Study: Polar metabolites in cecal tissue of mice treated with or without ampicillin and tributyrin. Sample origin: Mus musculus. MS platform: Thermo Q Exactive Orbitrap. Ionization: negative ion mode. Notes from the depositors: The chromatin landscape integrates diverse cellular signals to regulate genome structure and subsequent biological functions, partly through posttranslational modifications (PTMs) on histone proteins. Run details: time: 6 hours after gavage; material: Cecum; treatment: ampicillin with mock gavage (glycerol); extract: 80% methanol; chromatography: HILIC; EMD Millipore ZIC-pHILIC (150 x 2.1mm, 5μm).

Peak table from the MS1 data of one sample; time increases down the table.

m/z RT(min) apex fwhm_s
768.494 2.17 1.5e5 14
533.458 2.17 1.4e5 10
571.352 2.17 1.1e5 7
670.481 2.17 1.0e5 9
269.249 2.19 5.1e5 12
271.228 2.19 3.4e5 12
419.302 2.19 3.3e5 14
241.057 2.19 2.7e5 14
332.239 2.19 2.1e5 7
246.117 2.19 2.1e5 7
389.291 2.19 1.8e5 16
354.247 2.19 1.7e5 9
249.153 2.19 1.6e5 9
325.239 2.19 1.5e5 11
373.296 2.19 1.3e5 9
267.106 2.19 1.3e5 7
97.030 2.19 8.3e4 11
295.264 2.19 8.0e4 9
76.659 2.19 7.3e4 12
58.005 2.19 5.0e4 7
770.568 2.20 4.9e5 14
520.305 2.20 4.4e5 10
673.479 2.20 3.8e5 41
492.310 2.20 3.6e5 7
554.291 2.20 3.5e5 9
508.305 2.20 3.3e5 7
572.374 2.20 3.1e5 7
518.289 2.20 2.8e5 7
758.511 2.20 2.8e5 7
723.981 2.20 2.6e5 10
530.288 2.20 2.5e5 7
538.352 2.20 2.5e5 9
588.368 2.20 2.3e5 9
566.289 2.20 2.3e5 9
669.439 2.20 2.1e5 10
635.525 2.20 2.1e5 9
627.154 2.20 2.1e5 9
599.526 2.20 1.9e5 10
546.321 2.20 1.7e5 7
170.021 2.22 3.2e5 14
267.233 2.22 2.4e5 14
298.247 2.22 2.3e5 18
343.228 2.22 1.5e5 11
300.200 2.22 1.3e5 9
233.155 2.22 1.3e5 14
314.216 2.22 1.2e5 7
361.260 2.22 7.8e4 11
116.935 2.22 6.5e4 9
718.482 2.23 4.4e5 12
583.495 2.23 3.2e5 12
838.597 2.23 3.0e5 18
560.336 2.23 2.5e5 10
874.560 2.23 2.5e5 19
449.150 2.23 2.4e5 11
446.151 2.23 1.1e5 7
784.549 2.23 9.8e4 18
240.059 2.25 3.1e5 14
319.228 2.25 1.8e5 12
431.184 2.25 1.3e5 14
234.150 2.25 1.1e5 9
415.270 2.25 7.8e4 9
225.025 2.25 5.7e4 9
696.498 2.26 5.1e5 14
732.497 2.26 4.4e5 12
510.320 2.26 4.0e5 11
814.597 2.26 4.0e5 18
734.477 2.26 3.0e5 12
706.484 2.26 2.6e5 12
712.528 2.26 2.5e5 12
872.597 2.26 2.4e5 16
758.570 2.26 2.4e5 25
692.466 2.26 2.2e5 11
710.512 2.26 2.1e5 11
241.217 2.28 5.0e5 14
293.212 2.28 3.2e5 16
114.936 2.28 8.4e4 9
126.031 2.28 8.0e4 29
431.265 2.28 7.5e4 11
557.479 2.29 3.7e5 12
688.492 2.29 2.9e5 20
811.569 2.29 2.5e5 19
808.551 2.29 2.2e5 16
839.600 2.29 2.1e5 19
686.514 2.29 1.9e5 14
478.258 2.29 1.8e5 9
780.519 2.29 1.3e5 12
753.526 2.29 1.3e5 18
269.212 2.31 4.1e5 12
72.975 2.31 3.8e5 16
225.186 2.31 1.4e5 11
235.170 2.31 1.3e5 11
60.978 2.31 1.2e5 23
812.581 2.32 4.4e5 18
848.546 2.32 3.0e5 30
836.582 2.32 2.8e5 18
447.296 2.32 1.9e5 16
686.478 2.32 1.8e5 7
849.606 2.32 1.7e5 27
815.601 2.32 1.6e5 16
752.523 2.32 1.4e5 7
